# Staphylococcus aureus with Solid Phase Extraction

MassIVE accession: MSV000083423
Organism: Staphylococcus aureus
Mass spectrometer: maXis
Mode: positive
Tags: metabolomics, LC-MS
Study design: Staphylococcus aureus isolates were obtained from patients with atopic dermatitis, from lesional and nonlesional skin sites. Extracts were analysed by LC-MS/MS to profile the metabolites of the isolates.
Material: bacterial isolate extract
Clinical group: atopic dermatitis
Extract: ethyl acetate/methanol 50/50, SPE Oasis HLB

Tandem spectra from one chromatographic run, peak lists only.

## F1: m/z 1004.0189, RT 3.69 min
(275.0854, 11%) | (314.1436, 14%) | (373.9086, 10%) | (388.6913, 7%) | (393.2439, 18%) | (405.0544, 12%) | (407.1010, 7%) | (424.8345, 8%) | (453.2437, 8%) | (499.1429, 10%) | (512.0723, 11%) | (523.9490, 8%) | (527.0725, 10%) | (532.2126, 10%) | (618.7150, 10%) | (624.2738, 9%) | (627.3516, 10%) | (680.7354, 7%) | (723.6370, 8%) | (770.4451, 8%) | (810.0430, 9%) | (865.9903, 7%) | (901.9822, 8%) | (918.4655, 8%) | (943.9917, 100%) | (944.8891, 12%) | (944.9962, 24%) | (965.3646, 6%).

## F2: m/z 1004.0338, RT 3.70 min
(243.1165, 16%) | (325.1930, 10%) | (360.9428, 12%) | (409.2726, 10%) | (441.0220, 13%) | (461.1268, 22%) | (463.2313, 12%) | (473.1466, 11%) | (500.1964, 17%) | (519.5070, 17%) | (520.2516, 14%) | (552.6721, 19%) | (553.8796, 12%) | (563.2593, 9%) | (649.2675, 20%) | (677.9685, 10%) | (746.3770, 10%) | (765.3251, 15%) | (836.2806, 9%) | (843.3791, 12%) | (882.0010, 11%) | (921.9855, 11%) | (943.9989, 100%) | (945.0115, 33%) | (945.9964, 20%) | (946.9656, 10%) | (953.2928, 8%) | (1002.4927, 10%).

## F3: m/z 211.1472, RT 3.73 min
(129.9819, 20%) | (183.1299, 28%) | (191.0614, 27%) | (211.1434, 100%).

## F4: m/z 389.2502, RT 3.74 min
(100.8576, 5%) | (245.8356, 9%) | (296.1171, 13%) | (329.2526, 10%) | (389.2558, 100%).

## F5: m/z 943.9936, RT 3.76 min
(220.9360, 6%) | (231.1839, 8%) | (250.9032, 6%) | (276.1025, 6%) | (299.0245, 7%) | (308.1942, 5%) | (318.1703, 7%) | (352.1911, 3%) | (378.0264, 9%) | (398.2075, 9%) | (407.4651, 8%) | (448.0494, 5%) | (506.8489, 8%) | (610.3438, 7%) | (638.3572, 6%) | (667.2110, 5%) | (682.7198, 5%) | (684.3342, 3%) | (705.1897, 4%) | (723.3799, 5%) | (739.2184, 6%) | (752.1697, 8%) | (807.2062, 11%) | (812.3500, 6%) | (829.6306, 6%) | (917.3372, 4%) | (941.3705, 6%) | (943.9872, 100%).

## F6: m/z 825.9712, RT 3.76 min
(183.1181, 6%) | (254.9336, 9%) | (264.8969, 13%) | (266.8898, 9%) | (268.8862, 8%) | (272.9178, 6%) | (297.1588, 7%) | (317.9061, 7%) | (325.2102, 7%) | (332.1616, 7%) | (335.9066, 8%) | (337.9094, 9%) | (355.9249, 8%) | (357.8957, 9%) | (363.1619, 6%) | (375.9228, 7%) | (523.9498, 10%) | (527.2865, 6%) | (543.9762, 7%) | (580.3209, 9%) | (581.9216, 7%) | (581.9597, 10%) | (583.3191, 8%) | (693.9641, 11%) | (787.7578, 7%) | (799.5610, 6%) | (822.0026, 8%) | (825.9661, 100%).

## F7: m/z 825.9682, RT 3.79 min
(198.1370, 12%) | (227.0997, 19%) | (230.1198, 34%) | (242.1509, 19%) | (247.1273, 15%) | (263.8985, 21%) | (280.1636, 10%) | (298.1756, 13%) | (332.1717, 10%) | (344.1834, 87%) | (426.9625, 11%) | (427.2642, 21%) | (430.2308, 11%) | (455.2672, 13%) | (456.2669, 14%) | (469.9137, 14%) | (527.2891, 10%) | (581.9313, 14%) | (583.3254, 13%) | (626.3496, 13%) | (627.3595, 14%) | (693.9615, 14%) | (707.4098, 20%) | (725.4174, 98%) | (726.4147, 16%) | (727.4267, 15%) | (822.4676, 11%) | (825.9600, 100%).

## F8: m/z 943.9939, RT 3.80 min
(173.0645, 9%) | (212.0995, 14%) | (219.1148, 10%) | (229.1670, 16%) | (230.1537, 8%) | (234.0909, 9%) | (274.0862, 12%) | (310.1469, 7%) | (310.1839, 9%) | (312.2124, 16%) | (344.1835, 28%) | (355.1691, 12%) | (360.2023, 10%) | (369.1361, 9%) | (396.6678, 10%) | (492.3226, 11%) | (496.2686, 9%) | (523.9650, 11%) | (585.3459, 9%) | (631.3398, 9%) | (638.3362, 14%) | (663.1771, 8%) | (703.3671, 8%) | (730.2174, 10%) | (806.9008, 9%) | (865.9991, 7%) | (940.4973, 11%) | (943.9922, 100%).

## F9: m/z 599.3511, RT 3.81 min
(171.1554, 11%) | (195.0752, 31%) | (198.1387, 11%) | (208.1532, 11%) | (215.1305, 11%) | (230.1130, 37%) | (257.1302, 10%) | (268.1971, 11%) | (270.1063, 14%) | (279.1852, 11%) | (282.9075, 10%) | (294.8435, 14%) | (296.1942, 13%) | (313.1594, 17%) | (324.1924, 12%) | (331.1682, 23%) | (376.2190, 24%) | (377.2210, 11%) | (385.2010, 12%) | (430.2800, 10%) | (455.2643, 13%) | (473.2728, 100%) | (474.2805, 43%) | (497.3545, 10%) | (506.2589, 12%) | (527.2635, 11%) | (529.2811, 16%) | (572.3440, 13%).

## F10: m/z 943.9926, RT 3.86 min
(180.0788, 14%) | (186.0997, 10%) | (286.1352, 9%) | (327.1834, 10%) | (340.1471, 10%) | (360.0301, 8%) | (363.2250, 13%) | (389.2065, 9%) | (423.2101, 10%) | (424.2004, 15%) | (440.1489, 16%) | (474.2872, 10%) | (535.2969, 12%) | (574.0136, 11%) | (607.1296, 7%) | (654.3644, 7%) | (668.2617, 7%) | (674.6239, 14%) | (692.2797, 7%) | (742.3677, 7%) | (747.3688, 11%) | (749.9407, 9%) | (769.4177, 9%) | (774.3355, 9%) | (807.3807, 10%) | (809.4730, 8%) | (931.4570, 15%) | (943.9830, 100%).

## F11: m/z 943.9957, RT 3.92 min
(179.0931, 6%) | (197.1253, 8%) | (201.1445, 5%) | (229.1493, 8%) | (243.1001, 6%) | (247.0963, 7%) | (263.1324, 7%) | (276.1422, 9%) | (293.1944, 6%) | (309.1649, 5%) | (329.1471, 5%) | (424.9907, 6%) | (473.2460, 5%) | (475.1850, 6%) | (491.2368, 8%) | (504.2686, 5%) | (557.3068, 6%) | (619.9288, 9%) | (631.3201, 7%) | (674.2358, 5%) | (796.3131, 7%) | (807.3416, 7%) | (832.4855, 5%) | (848.1028, 6%) | (856.0807, 9%) | (871.0735, 11%) | (905.4413, 5%) | (943.9872, 100%).

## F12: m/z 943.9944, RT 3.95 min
(173.1259, 7%) | (187.1066, 15%) | (205.1126, 7%) | (230.1335, 9%) | (246.1197, 9%) | (268.2042, 13%) | (296.1676, 10%) | (381.1563, 5%) | (381.1905, 6%) | (433.0816, 7%) | (435.2365, 13%) | (453.2418, 8%) | (471.1406, 4%) | (493.2854, 8%) | (502.1179, 5%) | (507.2356, 6%) | (519.4501, 4%) | (590.2245, 9%) | (602.2711, 7%) | (612.0577, 7%) | (650.2403, 7%) | (667.2300, 4%) | (771.4429, 11%) | (789.9764, 20%) | (830.9581, 5%) | (862.0732, 7%) | (875.8320, 5%) | (943.9958, 100%).

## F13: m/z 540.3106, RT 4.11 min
(86.0879, 16%) | (132.1041, 40%) | (155.0536, 13%) | (197.1295, 35%) | (211.1429, 15%) | (212.1510, 13%) | (279.1597, 19%) | (280.1741, 16%) | (292.1314, 19%) | (295.1731, 22%) | (306.0290, 13%) | (310.1385, 35%) | (342.1874, 52%) | (343.1868, 18%) | (367.2640, 18%) | (376.2077, 18%) | (381.2168, 21%) | (395.2675, 15%) | (397.1376, 13%) | (409.2158, 44%) | (414.4685, 18%) | (473.2189, 19%) | (473.2770, 100%) | (474.2890, 36%) | (492.3056, 17%) | (500.9547, 18%) | (501.0800, 20%) | (508.2766, 44%).

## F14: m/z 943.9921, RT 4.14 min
(242.1555, 12%) | (258.1237, 12%) | (269.0751, 7%) | (302.1703, 8%) | (391.2292, 10%) | (400.2140, 10%) | (455.2489, 13%) | (480.0901, 11%) | (523.1683, 9%) | (538.2785, 8%) | (541.2888, 13%) | (563.0952, 9%) | (594.2333, 9%) | (605.2845, 9%) | (677.9246, 11%) | (684.7190, 7%) | (752.4522, 7%) | (762.3319, 16%) | (828.9703, 11%) | (835.9355, 12%) | (842.0775, 7%) | (868.4239, 14%) | (869.8856, 12%) | (891.4541, 14%) | (902.4424, 13%) | (942.2276, 8%) | (942.4760, 13%) | (943.9802, 100%).

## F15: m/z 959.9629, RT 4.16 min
(111.0433, 23%) | (197.1277, 12%) | (233.1669, 12%) | (248.9140, 12%) | (313.1125, 27%) | (336.1702, 26%) | (342.9239, 25%) | (344.1842, 14%) | (348.4254, 11%) | (373.9159, 17%) | (410.9318, 14%) | (447.2649, 14%) | (449.1688, 17%) | (527.9061, 16%) | (601.9390, 20%) | (653.0841, 12%) | (693.8842, 11%) | (713.9683, 14%) | (727.8397, 18%) | (789.9822, 13%) | (825.9810, 13%) | (834.0461, 17%) | (862.3699, 13%) | (908.4766, 14%) | (919.3523, 15%) | (928.4483, 14%) | (958.0128, 58%) | (959.9600, 100%).

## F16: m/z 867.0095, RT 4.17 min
(169.1316, 6%) | (217.1323, 4%) | (228.1358, 5%) | (279.1711, 6%) | (280.1685, 6%) | (294.1903, 5%) | (342.1951, 4%) | (376.2243, 9%) | (376.2636, 4%) | (377.2283, 5%) | (447.2232, 5%) | (473.2754, 100%) | (474.2776, 20%) | (475.2803, 6%) | (537.3044, 7%) | (572.3353, 6%) | (638.3437, 5%) | (736.4291, 4%) | (764.4151, 7%).

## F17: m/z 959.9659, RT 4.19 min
(175.9884, 13%) | (252.9100, 10%) | (299.9154, 15%) | (384.1797, 13%) | (400.6701, 11%) | (451.4791, 20%) | (458.7438, 14%) | (490.1467, 7%) | (539.2215, 10%) | (552.4033, 13%) | (565.9474, 14%) | (615.9309, 10%) | (654.4349, 13%) | (657.9832, 14%) | (664.5980, 6%) | (664.8716, 5%) | (677.7642, 8%) | (690.8134, 15%) | (696.2081, 8%) | (731.3120, 9%) | (814.8470, 13%) | (856.4151, 11%) | (926.4481, 14%) | (932.3231, 6%) | (940.4682, 13%) | (957.5811, 12%) | (957.9944, 14%) | (959.9677, 100%).

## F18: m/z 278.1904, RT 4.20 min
(91.0372, 3%) | (178.0744, 6%) | (179.0830, 2%) | (191.0864, 6%) | (192.0874, 2%) | (196.9123, 1%) | (198.1259, 1%) | (206.1080, 2%) | (218.1051, 3%) | (220.1151, 3%) | (233.1237, 8%) | (233.1432, 12%) | (278.1928, 100%).

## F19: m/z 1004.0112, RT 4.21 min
(83.0217, 10%) | (211.0983, 9%) | (228.1275, 6%) | (259.1102, 4%) | (395.2013, 7%) | (403.0243, 7%) | (411.9367, 5%) | (459.2703, 6%) | (487.2847, 5%) | (518.2686, 8%) | (534.2764, 5%) | (561.3489, 12%) | (583.3250, 7%) | (605.3484, 7%) | (610.1895, 7%) | (620.3262, 10%) | (646.0543, 6%) | (844.2183, 8%) | (885.5205, 5%) | (915.4253, 5%) | (943.8752, 17%) | (943.9892, 100%) | (944.0775, 10%) | (944.9851, 32%) | (945.9766, 6%) | (946.0129, 9%) | (954.9625, 6%) | (1000.5345, 11%).

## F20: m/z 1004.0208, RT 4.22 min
(155.0381, 9%) | (199.1087, 8%) | (231.1207, 9%) | (243.1433, 9%) | (299.1316, 7%) | (311.2069, 7%) | (324.2034, 5%) | (367.2816, 4%) | (397.8932, 5%) | (425.0231, 7%) | (451.2357, 6%) | (531.1769, 4%) | (545.9764, 6%) | (566.8342, 8%) | (603.3753, 7%) | (615.7471, 5%) | (679.0867, 7%) | (722.8983, 5%) | (803.7716, 6%) | (860.4703, 12%) | (921.9619, 8%) | (943.8463, 4%) | (943.9926, 100%) | (945.0106, 32%).

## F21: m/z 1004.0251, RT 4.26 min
(155.0732, 14%) | (157.0838, 12%) | (249.1337, 12%) | (349.2009, 8%) | (416.0418, 6%) | (427.7463, 10%) | (438.2646, 12%) | (466.7504, 12%) | (603.3769, 15%) | (633.1456, 19%) | (759.9413, 8%) | (929.7847, 5%) | (938.8253, 6%) | (943.9767, 100%) | (944.9944, 25%) | (945.6243, 5%) | (947.7828, 4%) | (962.8644, 12%) | (971.3293, 5%).

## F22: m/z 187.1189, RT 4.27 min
(127.0421, 6%) | (146.1103, 8%) | (181.9439, 8%) | (187.1214, 100%).

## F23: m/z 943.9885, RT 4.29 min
(156.0744, 8%) | (169.1331, 8%) | (197.0708, 5%) | (269.1343, 11%) | (282.1419, 3%) | (332.1321, 8%) | (337.1051, 8%) | (339.2114, 7%) | (344.1877, 6%) | (345.9926, 3%) | (359.8089, 5%) | (406.7518, 4%) | (422.1939, 3%) | (473.2812, 10%) | (480.4809, 8%) | (537.1835, 3%) | (580.6127, 5%) | (589.2463, 12%) | (602.0149, 8%) | (634.8746, 8%) | (657.9849, 5%) | (777.4147, 4%) | (800.8361, 6%) | (824.9213, 6%) | (940.9667, 8%) | (943.9949, 100%).

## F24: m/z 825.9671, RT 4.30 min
(171.1461, 7%) | (213.1189, 10%) | (236.9676, 8%) | (239.9217, 11%) | (245.8912, 18%) | (250.8850, 7%) | (254.9238, 11%) | (255.1616, 8%) | (301.1385, 13%) | (337.9103, 11%) | (337.9496, 7%) | (352.7729, 8%) | (366.0426, 7%) | (366.9454, 9%) | (378.8960, 9%) | (447.8888, 8%) | (451.8949, 7%) | (527.8464, 7%) | (579.9240, 8%) | (581.9319, 16%) | (615.2529, 7%) | (675.8387, 7%) | (677.9808, 11%) | (693.9578, 15%) | (695.9490, 8%) | (696.3459, 10%) | (771.9821, 7%) | (825.9659, 100%).

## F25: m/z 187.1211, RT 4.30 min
(113.0967, 14%) | (163.1157, 16%) | (177.9909, 17%) | (187.1224, 100%).

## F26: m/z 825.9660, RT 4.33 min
(173.0911, 9%) | (187.1026, 7%) | (243.8978, 7%) | (244.9161, 7%) | (245.8941, 14%) | (259.9348, 7%) | (317.9049, 9%) | (321.2028, 8%) | (337.9006, 19%) | (355.1232, 8%) | (358.8994, 6%) | (359.9284, 8%) | (378.8922, 8%) | (396.1822, 9%) | (403.1624, 7%) | (449.9131, 7%) | (469.9035, 5%) | (469.9308, 6%) | (479.9698, 6%) | (511.2229, 6%) | (543.9363, 7%) | (581.9358, 10%) | (670.8181, 7%) | (728.5859, 6%) | (733.3527, 7%) | (779.0291, 10%) | (822.4924, 6%) | (825.9620, 100%).

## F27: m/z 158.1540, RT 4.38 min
(117.9553, 11%) | (155.8215, 6%) | (158.1554, 100%).

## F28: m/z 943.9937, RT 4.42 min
(216.1308, 2%) | (267.0608, 7%) | (304.9986, 6%) | (397.0653, 5%) | (431.9603, 3%) | (580.7404, 4%) | (610.0710, 4%) | (722.5596, 5%) | (789.9941, 5%) | (929.1295, 2%) | (943.9967, 100%).

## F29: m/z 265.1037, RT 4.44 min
(145.1203, 5%) | (197.0794, 14%) | (249.2133, 12%) | (263.2324, 7%) | (265.1046, 100%).

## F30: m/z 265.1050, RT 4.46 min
(203.1251, 3%) | (205.1552, 10%) | (247.2462, 14%) | (265.1039, 100%).

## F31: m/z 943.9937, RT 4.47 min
(157.0265, 2%) | (199.0947, 5%) | (214.8803, 6%) | (232.1187, 11%) | (243.0341, 8%) | (246.9432, 10%) | (296.1300, 7%) | (306.9615, 13%) | (372.1055, 7%) | (473.2721, 8%) | (525.2133, 4%) | (732.6413, 3%) | (786.9649, 4%) | (789.9328, 4%) | (872.8855, 3%) | (880.9813, 5%) | (902.9254, 8%) | (903.4014, 5%) | (925.0376, 7%) | (930.1906, 3%) | (941.3498, 2%) | (942.3398, 5%) | (943.9824, 100%).

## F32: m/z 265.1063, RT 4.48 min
(107.9656, 14%) | (244.8816, 13%) | (249.1870, 12%) | (265.1069, 100%).

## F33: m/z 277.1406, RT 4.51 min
(107.0844, 18%) | (197.1543, 13%) | (201.0462, 8%) | (277.1395, 100%).

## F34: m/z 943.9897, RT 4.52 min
(83.0841, 14%) | (109.0278, 10%) | (212.9371, 4%) | (372.0220, 6%) | (411.1856, 6%) | (429.1765, 6%) | (622.3276, 4%) | (677.9549, 6%) | (688.8317, 8%) | (710.8392, 4%) | (734.2433, 8%) | (769.3396, 16%) | (815.3315, 6%) | (873.2814, 8%) | (881.9542, 7%) | (940.9752, 7%) | (941.4555, 6%) | (943.9829, 100%).

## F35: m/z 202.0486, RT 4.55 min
(153.9553, 9%) | (156.9777, 16%) | (164.9312, 12%) | (183.1018, 4%) | (202.0513, 100%).

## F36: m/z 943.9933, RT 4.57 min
(132.9829, 12%) | (155.0745, 14%) | (217.1042, 8%) | (480.5038, 15%) | (566.9709, 9%) | (692.0915, 10%) | (789.9862, 12%) | (862.0841, 13%) | (905.1644, 8%) | (921.9384, 6%) | (943.9930, 100%).

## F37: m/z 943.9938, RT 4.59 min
(200.1133, 6%) | (277.1038, 9%) | (295.1361, 6%) | (303.9012, 3%) | (369.7723, 8%) | (389.1076, 6%) | (410.9818, 3%) | (441.3820, 6%) | (545.9370, 4%) | (558.2412, 3%) | (629.8979, 3%) | (736.9285, 2%) | (832.1232, 4%) | (884.2587, 8%) | (943.9973, 100%).

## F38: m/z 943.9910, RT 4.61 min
(173.0740, 8%) | (213.1161, 6%) | (308.9915, 9%) | (323.1719, 12%) | (360.2124, 6%) | (399.0927, 3%) | (500.7404, 3%) | (503.2847, 8%) | (515.0685, 7%) | (546.7897, 5%) | (555.9946, 8%) | (588.2694, 3%) | (644.0097, 4%) | (655.2811, 3%) | (686.9448, 5%) | (729.0438, 7%) | (779.2314, 9%) | (828.8903, 5%) | (890.4219, 4%) | (909.0495, 10%) | (941.7032, 8%) | (943.9894, 100%).

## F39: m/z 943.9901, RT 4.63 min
(177.0274, 9%) | (197.0152, 11%) | (214.1217, 8%) | (228.1785, 12%) | (309.1628, 15%) | (445.2196, 15%) | (507.7115, 9%) | (508.3167, 5%) | (534.2598, 6%) | (589.1181, 8%) | (594.2585, 7%) | (721.5274, 4%) | (723.2330, 8%) | (806.8024, 8%) | (871.3106, 8%) | (941.4806, 10%) | (943.9842, 100%).

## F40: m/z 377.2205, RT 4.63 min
(229.8894, 2%) | (273.0963, 4%) | (310.8320, 7%) | (359.0282, 2%) | (375.2067, 4%) | (377.2193, 100%).

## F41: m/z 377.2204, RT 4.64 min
(318.1050, 10%) | (331.1201, 6%) | (375.2009, 11%) | (377.2195, 100%).

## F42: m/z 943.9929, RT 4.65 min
(95.0851, 14%) | (119.0401, 4%) | (305.2137, 10%) | (399.8770, 8%) | (466.7637, 9%) | (677.9911, 9%) | (844.9870, 7%) | (902.0101, 5%) | (942.4203, 7%) | (944.0015, 100%).

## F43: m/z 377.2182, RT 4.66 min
(121.1504, 5%) | (239.1104, 16%) | (295.1772, 7%) | (306.0327, 6%) | (313.0171, 7%) | (355.1823, 3%) | (375.0867, 10%) | (377.2194, 100%).

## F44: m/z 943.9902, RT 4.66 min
(232.2255, 5%) | (360.9700, 3%) | (365.0541, 8%) | (365.3269, 8%) | (377.8998, 3%) | (470.2505, 10%) | (499.1787, 6%) | (500.1392, 6%) | (504.7222, 6%) | (622.9933, 9%) | (632.9581, 4%) | (651.1269, 3%) | (653.2979, 10%) | (653.3823, 6%) | (679.0253, 5%) | (757.4136, 5%) | (806.3417, 6%) | (860.0411, 6%) | (943.9839, 100%).

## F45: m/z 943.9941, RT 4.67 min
(205.0770, 9%) | (265.1496, 5%) | (269.0756, 15%) | (271.1600, 10%) | (275.1539, 7%) | (299.1177, 11%) | (460.0290, 4%) | (473.1950, 7%) | (485.7117, 4%) | (559.0386, 5%) | (601.1564, 4%) | (616.3087, 6%) | (618.9404, 9%) | (619.4156, 5%) | (707.3309, 6%) | (941.4835, 7%) | (943.9937, 100%).

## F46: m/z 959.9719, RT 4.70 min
(155.0704, 20%) | (199.0924, 12%) | (229.9222, 10%) | (236.0954, 16%) | (260.9496, 9%) | (309.1601, 7%) | (334.9897, 10%) | (368.8036, 11%) | (428.2179, 10%) | (431.0722, 17%) | (467.9443, 6%) | (472.0828, 11%) | (476.9831, 8%) | (481.1443, 11%) | (504.9084, 11%) | (586.0226, 9%) | (620.9402, 10%) | (713.9583, 11%) | (714.9124, 8%) | (825.9857, 12%) | (838.9273, 13%) | (843.9896, 8%) | (886.0689, 6%) | (902.0107, 8%) | (957.9726, 29%) | (958.0666, 6%) | (958.3450, 8%) | (959.9787, 100%).

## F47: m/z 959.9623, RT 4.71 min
(231.1240, 6%) | (339.9159, 12%) | (341.9280, 11%) | (388.1561, 7%) | (416.8570, 8%) | (433.1902, 7%) | (445.1317, 7%) | (492.9264, 9%) | (554.7066, 8%) | (556.8652, 9%) | (602.9647, 4%) | (603.9357, 8%) | (612.6608, 6%) | (618.2311, 6%) | (632.9196, 10%) | (655.0502, 9%) | (724.2537, 5%) | (725.3176, 13%) | (802.9973, 9%) | (901.9760, 6%) | (911.4315, 6%) | (924.7349, 9%) | (936.8625, 7%) | (941.9849, 3%) | (954.4761, 6%) | (957.8157, 8%) | (957.9624, 33%) | (959.9623, 100%).

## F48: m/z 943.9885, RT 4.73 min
(127.0462, 7%) | (147.0674, 7%) | (173.1262, 6%) | (189.1594, 6%) | (199.0649, 8%) | (221.1838, 10%) | (226.8302, 6%) | (231.0553, 9%) | (241.1189, 6%) | (247.1937, 6%) | (259.2422, 6%) | (288.2400, 6%) | (339.2810, 6%) | (377.1949, 8%) | (423.3629, 43%) | (424.3578, 9%) | (441.3179, 7%) | (441.3608, 15%) | (442.3808, 9%) | (491.1877, 9%) | (552.8359, 9%) | (582.3324, 6%) | (605.4346, 9%) | (617.3837, 12%) | (635.4272, 9%) | (753.0266, 6%) | (941.3682, 8%) | (943.9822, 100%).

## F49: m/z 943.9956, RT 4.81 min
(97.0693, 19%) | (355.2472, 9%) | (383.7822, 12%) | (389.1879, 14%) | (450.0590, 13%) | (539.8660, 18%) | (647.1396, 10%) | (724.0323, 6%) | (774.5848, 9%) | (785.1567, 10%) | (824.9370, 6%) | (904.2080, 12%) | (921.9432, 12%) | (943.9943, 100%).

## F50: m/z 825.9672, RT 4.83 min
(174.0909, 13%) | (177.0689, 9%) | (227.9270, 13%) | (245.8952, 19%) | (248.9133, 17%) | (266.8659, 5%) | (281.0451, 9%) | (300.8954, 14%) | (305.9077, 12%) | (320.9366, 6%) | (321.9257, 8%) | (328.0144, 7%) | (337.8736, 6%) | (464.7169, 12%) | (467.9088, 10%) | (467.9586, 14%) | (470.8567, 8%) | (472.9489, 5%) | (561.9228, 13%) | (577.2210, 10%) | (581.9307, 5%) | (594.8558, 6%) | (672.9324, 8%) | (677.9683, 13%) | (693.9572, 8%) | (769.0741, 9%) | (823.0343, 5%) | (825.9594, 100%).

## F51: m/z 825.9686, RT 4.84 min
(211.0954, 5%) | (229.1539, 6%) | (232.9186, 8%) | (258.8516, 2%) | (266.8826, 9%) | (274.9809, 4%) | (449.2672, 6%) | (469.9120, 5%) | (470.8525, 4%) | (470.9283, 2%) | (473.2561, 5%) | (515.0027, 6%) | (516.7606, 10%) | (543.9541, 6%) | (544.9749, 6%) | (583.8690, 5%) | (583.9065, 4%) | (584.9466, 6%) | (642.9425, 3%) | (660.7949, 4%) | (693.9146, 3%) | (693.9944, 3%) | (694.8991, 5%) | (765.2206, 4%) | (821.9985, 7%) | (822.9839, 3%) | (823.0573, 2%) | (825.9640, 100%).
